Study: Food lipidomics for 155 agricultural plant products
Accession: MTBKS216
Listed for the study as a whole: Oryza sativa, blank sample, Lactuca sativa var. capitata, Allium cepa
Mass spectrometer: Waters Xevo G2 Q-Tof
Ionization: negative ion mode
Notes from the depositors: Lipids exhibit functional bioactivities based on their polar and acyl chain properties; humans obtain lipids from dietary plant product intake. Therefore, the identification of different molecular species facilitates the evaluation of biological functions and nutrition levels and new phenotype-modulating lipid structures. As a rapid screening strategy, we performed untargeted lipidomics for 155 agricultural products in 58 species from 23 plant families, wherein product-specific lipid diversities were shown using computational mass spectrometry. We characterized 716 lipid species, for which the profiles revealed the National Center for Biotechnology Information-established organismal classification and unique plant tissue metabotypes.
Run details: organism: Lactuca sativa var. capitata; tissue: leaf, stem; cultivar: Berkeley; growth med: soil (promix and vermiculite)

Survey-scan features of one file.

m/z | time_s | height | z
189.857 | 4 | 5.6e2 | -
178.976 | 4 | 4.7e2 | -
143.865 | 4 | 2.3e2 | -
141.868 | 4 | 4.1e2 | -
180.919 | 5 | 5.5e2 | -
132.868 | 5 | 5.2e2 | -
180.976 | 5 | 1.8e2 | -
134.984 | 5 | 1.5e2 | -
214.879 | 5 | 1.8e2 | -
182.922 | 5 | 3.9e2 | -
219.847 | 5 | 2.3e2 | -
178.984 | 6 | 4.7e2 | -
295.047 | 6 | 1.7e2 | -
178.979 | 6 | 2.5e2 | -
132.870 | 6 | 4.2e2 | -
189.861 | 6 | 3.6e2 | -
221.846 | 6 | 2.0e2 | -
256.957 | 7 | 4.5e2 | -
142.880 | 7 | 2.2e2 | -
182.956 | 7 | 2.8e2 | -
143.865 | 7 | 2.4e2 | -
102.945 | 7 | 2.7e2 | -
212.901 | 7 | 1.6e2 | -
162.986 | 7 | 1.5e2 | -
178.981 | 8 | 3.2e2 | -
182.918 | 8 | 3.2e2 | -
180.977 | 8 | 2.2e2 | -
127.873 | 8 | 1.6e2 | -
189.861 | 9 | 4.9e2 | -
320.717 | 9 | 2.1e2 | -
206.973 | 9 | 4.5e2 | -
132.868 | 9 | 3.7e2 | -
141.865 | 9 | 3.0e2 | -
256.958 | 10 | 3.5e2 | -
144.882 | 10 | 2.6e2 | -
221.846 | 10 | 2.0e2 | -
203.937 | 10 | 1.6e2 | -
219.846 | 10 | 1.8e2 | -
142.884 | 11 | 2.8e2 | -
168.887 | 11 | 2.8e2 | -
162.835 | 11 | 3.3e2 | -
136.862 | 11 | 2.1e2 | -
185.865 | 11 | 1.6e2 | -
134.866 | 11 | 4.0e2 | -
214.879 | 11 | 2.6e2 | -
220.990 | 11 | 1.8e2 | -
295.046 | 12 | 2.8e2 | -
144.877 | 12 | 2.6e2 | -
164.839 | 12 | 2.0e2 | -
146.939 | 12 | 2.6e2 | -
102.949 | 12 | 1.5e2 | -
178.978 | 12 | 5.4e2 | -
106.041 | 12 | 3.2e2 | -
206.976 | 12 | 2.8e2 | -
109.040 | 13 | 5.1e2 | -
256.958 | 13 | 1.9e2 | -
341.050 | 13 | 2.2e2 | -
144.884 | 13 | 1.7e2 | -
119.033 | 14 | 4.4e2 | -
404.102 | 14 | 3.9e2 | -
127.050 | 14 | 2.6e2 | -
340.060 | 14 | 2.2e2 | -
243.064 | 15 | 2.0e2 | -
295.083 | 15 | 6.3e2 | -
145.950 | 15 | 6.0e2 | -
715.205 | 15 | 6.0e2 | -
131.035 | 15 | 5.8e2 | -
113.994 | 15 | 2.9e2 | -
355.046 | 15 | 2.1e2 | -
373.151 | 15 | 1.9e2 | -
149.047 | 15 | 5.1e2 | -
158.982 | 15 | 5.1e2 | -
471.197 | 15 | 2.0e2 | -
410.125 | 15 | 1.5e2 | -
225.062 | 16 | 5.7e2 | -
129.979 | 16 | 5.4e2 | -
431.191 | 16 | 3.9e2 | -
481.120 | 16 | 2.6e2 | -
259.066 | 16 | 2.4e2 | -
142.972 | 16 | 2.2e2 | -
791.288 | 16 | 2.0e2 | -
171.030 | 16 | 1.6e2 | -
431.100 | 16 | 6.5e2 | -
275.093 | 16 | 2.4e2 | -
220.056 | 16 | 2.3e2 | -
164.070 | 16 | 2.0e2 | -
194.086 | 16 | 2.0e2 | -
167.033 | 17 | 5.6e2 | -
429.119 | 17 | 5.0e2 | -
151.042 | 17 | 4.3e2 | -
471.068 | 17 | 2.7e2 | -
433.211 | 17 | 6.4e2 | 1
115.003 | 17 | 5.0e2 | -
299.069 | 17 | 2.7e2 | -
138.030 | 17 | 2.5e2 | -
583.172 | 18 | 4.2e2 | -
119.036 | 18 | 3.3e2 | -
177.021 | 18 | 2.1e2 | -
315.055 | 18 | 2.1e2 | -
415.212 | 19 | 2.0e2 | -
117.018 | 19 | 5.5e2 | -
182.924 | 19 | 4.5e2 | -
236.004 | 19 | 2.9e2 | -
341.048 | 20 | 4.5e2 | -
109.042 | 20 | 4.4e2 | -
255.028 | 20 | 4.9e2 | -
105.021 | 20 | 2.1e2 | -
273.174 | 20 | 1.9e2 | -
375.207 | 20 | 5.8e2 | -
413.177 | 20 | 5.0e2 | -
483.193 | 20 | 1.9e2 | -
429.109 | 21 | 6.1e2 | -
327.219 | 21 | 4.1e2 | -
132.866 | 21 | 4.1e2 | -
422.211 | 21 | 3.4e2 | -
258.082 | 21 | 2.2e2 | -
617.143 | 21 | 1.7e2 | -
256.954 | 21 | 2.0e2 | -
439.206 | 21 | 1.9e2 | -
132.870 | 22 | 4.9e2 | -
206.973 | 22 | 3.3e2 | -
214.149 | 22 | 1.8e2 | -
193.056 | 22 | 3.0e2 | -
162.839 | 22 | 2.9e2 | -
141.868 | 22 | 2.7e2 | -
143.863 | 22 | 2.1e2 | -
160.843 | 23 | 5.2e2 | -
187.863 | 23 | 3.4e2 | -
227.130 | 23 | 2.5e2 | -
189.861 | 23 | 1.7e2 | -
322.719 | 23 | 2.2e2 | -
168.889 | 23 | 1.7e2 | -
144.881 | 23 | 1.5e2 | -
190.927 | 24 | 2.9e2 | -
328.216 | 24 | 2.3e2 | -
142.880 | 24 | 1.6e2 | -
166.906 | 24 | 1.6e2 | -
210.951 | 24 | 5.7e2 | -
109.044 | 24 | 3.2e2 | -
159.884 | 24 | 1.6e2 | -
146.937 | 24 | 3.9e2 | -
102.951 | 24 | 2.6e2 | -
166.910 | 24 | 2.5e2 | -
341.045 | 25 | 1.9e2 | -
329.236 | 25 | 5.0e2 | -
136.865 | 25 | 4.4e2 | -
146.941 | 25 | 2.8e2 | -
189.855 | 25 | 2.5e2 | -
278.739 | 25 | 2.4e2 | -
102.948 | 26 | 3.6e2 | -
210.950 | 26 | 6.1e2 | -
221.842 | 26 | 1.8e2 | -
227.132 | 26 | 1.7e2 | -
232.761 | 27 | 2.2e2 | -
109.040 | 27 | 6.5e2 | -
320.714 | 27 | 3.3e2 | -
313.072 | 27 | 2.1e2 | -
329.232 | 28 | 4.1e2 | -
162.839 | 28 | 3.9e2 | -
178.979 | 28 | 3.7e2 | -
141.869 | 28 | 2.2e2 | -
276.744 | 28 | 1.9e2 | -
219.847 | 28 | 2.1e2 | -
109.042 | 29 | 6.0e2 | -
320.721 | 29 | 3.7e2 | -
143.866 | 29 | 1.9e2 | -
109.038 | 29 | 3.3e2 | -
253.002 | 29 | 2.7e2 | -
144.883 | 30 | 1.8e2 | -
322.720 | 30 | 2.3e2 | -
341.055 | 30 | 2.3e2 | -
109.045 | 31 | 3.4e2 | -
239.062 | 31 | 2.3e2 | -
180.842 | 31 | 5.6e2 | -
256.959 | 32 | 2.4e2 | -
142.881 | 32 | 2.0e2 | -
214.154 | 32 | 2.9e2 | -
168.887 | 32 | 4.2e2 | -
143.869 | 32 | 1.9e2 | -
194.918 | 33 | 3.3e2 | -
219.850 | 33 | 2.1e2 | -
141.867 | 34 | 3.9e2 | -
189.860 | 34 | 3.1e2 | -
102.947 | 34 | 1.6e2 | -
187.861 | 35 | 4.5e2 | -
182.925 | 35 | 2.6e2 | -
276.740 | 35 | 2.2e2 | -
144.880 | 35 | 2.2e2 | -
174.957 | 35 | 1.6e2 | -
109.039 | 35 | 5.1e2 | -
143.867 | 35 | 3.2e2 | -
132.865 | 36 | 3.1e2 | -
298.999 | 36 | 2.0e2 | -
168.891 | 37 | 4.8e2 | -
162.841 | 37 | 4.6e2 | -
322.719 | 37 | 2.8e2 | -
206.974 | 37 | 3.7e2 | -
141.866 | 37 | 3.4e2 | -
341.055 | 37 | 3.2e2 | -
180.925 | 37 | 5.1e2 | -
